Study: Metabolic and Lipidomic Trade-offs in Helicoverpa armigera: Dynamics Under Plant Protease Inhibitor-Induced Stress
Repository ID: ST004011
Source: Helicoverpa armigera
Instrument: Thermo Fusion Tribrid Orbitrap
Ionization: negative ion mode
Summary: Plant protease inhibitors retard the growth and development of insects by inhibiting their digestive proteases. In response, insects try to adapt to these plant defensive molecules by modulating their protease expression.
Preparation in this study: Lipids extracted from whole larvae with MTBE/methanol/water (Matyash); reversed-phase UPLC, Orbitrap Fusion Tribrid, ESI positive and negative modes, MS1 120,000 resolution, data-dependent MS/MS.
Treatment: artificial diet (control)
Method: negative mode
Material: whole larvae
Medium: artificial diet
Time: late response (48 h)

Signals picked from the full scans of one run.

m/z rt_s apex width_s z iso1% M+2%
309.1199 40 2.2e4 9 - - -
373.1263 40 2.1e4 9 - - -
373.1156 40 2.1e4 7 - - -
315.1092 40 1.9e4 13 - - -
458.1682 41 8.5e4 9 - - -
359.1139 41 7.1e4 9 - - -
359.0839 41 7.0e4 11 - - -
444.1525 41 6.1e4 9 - - -
482.1682 41 6.0e4 9 - - -
389.1099 41 5.9e4 9 - - -
411.1884 41 5.7e4 13 - - -
252.0286 41 5.5e4 7 - - -
261.1349 41 5.0e4 15 - - -
319.1041 41 4.9e4 11 - - -
339.1676 41 4.6e4 13 - - -
277.1564 41 3.6e4 7 - - -
463.1260 41 3.5e4 11 - - -
335.0991 41 3.3e4 7 - - -
286.0705 41 3.3e4 13 - - -
326.1731 41 3.2e4 11 - - -
386.1730 41 3.2e4 7 - - -
502.1946 41 3.2e4 9 - - -
409.1728 41 3.1e4 11 - - -
298.1416 41 3.1e4 13 - - -
260.1510 41 3.0e4 13 - - -
340.1889 41 3.0e4 9 - - -
512.2705 41 2.8e4 14 - - -
459.1531 41 2.7e4 7 - - -
302.0887 41 2.6e4 13 - - -
340.2251 41 2.4e4 9 - - -
383.1932 41 2.2e4 7 - - -
444.1724 41 2.0e4 9 - - -
537.2935 43 9.2e4 11 - - -
459.3088 43 9.0e4 13 1 23 -
427.1749 43 8.7e4 11 - - -
419.1209 43 8.6e4 15 - - -
467.1684 43 7.2e4 9 - - -
425.2043 43 6.9e4 9 - - -
473.3245 43 6.1e4 13 - - -
291.1820 43 6.1e4 9 - - -
